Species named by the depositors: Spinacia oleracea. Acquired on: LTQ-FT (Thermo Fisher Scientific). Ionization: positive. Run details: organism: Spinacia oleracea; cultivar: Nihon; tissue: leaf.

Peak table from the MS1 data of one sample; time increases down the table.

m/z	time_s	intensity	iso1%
614.242	590	1.3e4	-
789.732	590	1.1e4	-
403.097	590	1.1e4	-
394.872	590	7.8e3	-
502.567	590	7.7e3	-
552.823	592	9.9e3	-
210.060	592	8.1e3	-
907.433	596	9.8e3	-
230.989	596	8.9e3	-
210.061	598	1.4e4	-
614.273	598	1.3e4	-
552.848	598	1.1e4	-
921.401	598	7.9e3	-
789.775	600	1.1e4	-
906.932	602	2.0e4	-
403.097	602	1.2e4	-
691.028	607	1.3e4	-
789.748	607	8.7e3	-
230.990	609	2.0e4	-
210.061	613	1.6e4	-
789.758	615	9.1e3	-
691.058	619	1.1e4	-
614.275	619	9.6e3	-
552.850	619	9.2e3	-
789.775	619	8.1e3	-
551.353	621	8.3e3	-
210.061	623	1.5e4	-
614.256	630	1.2e4	-
789.750	630	1.1e4	-
502.574	630	8.6e3	-
342.086	632	2.8e4	-
540.098	632	1.9e4	-
502.580	632	1.1e4	-
1105.638	632	1.1e4	-
921.374	632	9.1e3	-
460.699	632	9.1e3	-
552.836	634	1.4e4	-
691.034	634	1.3e4	-
394.886	634	1.1e4	-
425.260	634	1.1e4	-
368.560	634	8.2e3	-
552.815	638	1.1e4	-
789.726	638	8.8e3	-
614.236	639	1.1e4	-
309.094	641	9.0e3	-
500.119	647	2.4e4	17
502.567	647	9.4e3	-
394.876	647	9.1e3	-
385.062	648	1.1e4	-
403.097	650	2.6e4	30
210.061	650	1.9e4	8
595.125	650	1.5e4	42
614.275	650	1.2e4	-
230.989	650	1.2e4	-
307.585	650	8.4e3	28
499.613	650	7.7e3	-
428.576	652	2.6e4	-
332.562	652	2.3e4	31
230.990	652	2.1e4	-
524.589	652	1.3e4	-
691.056	652	1.3e4	-
620.603	652	1.1e4	-
552.849	652	1.1e4	-
425.270	652	8.2e3	-
499.111	654	2.8e4	-
613.160	654	1.3e4	22
691.138	654	1.3e4	45
595.125	656	1.4e4	21
906.431	658	2.1e4	-
614.266	658	1.2e4	-
249.206	658	9.5e3	-
350.117	659	1.1e4	-
502.572	661	7.7e3	-
1382.017	661	7.6e3	-
614.257	665	1.3e4	-
552.836	665	9.3e3	-
230.990	667	2.1e4	-
210.061	668	2.4e4	8
402.088	668	2.2e4	-
438.981	668	1.3e4	19
423.018	670	2.4e4	-
193.034	670	8.5e3	-
385.062	672	2.2e4	15
769.116	672	1.8e4	22
234.061	672	1.1e4	-
193.034	672	1.1e4	-
801.309	672	1.1e4	-
409.020	672	1.0e4	-
631.009	672	9.1e3	-
577.089	672	8.6e3	-
210.061	674	2.3e4	9
542.145	674	1.7e4	-
437.973	674	1.1e4	-
786.143	674	9.6e3	-
691.039	676	1.4e4	-
789.757	676	1.1e4	-
1105.636	676	8.4e3	-
502.578	676	8.2e3	-
691.047	681	1.2e4	-
614.266	681	1.1e4	-
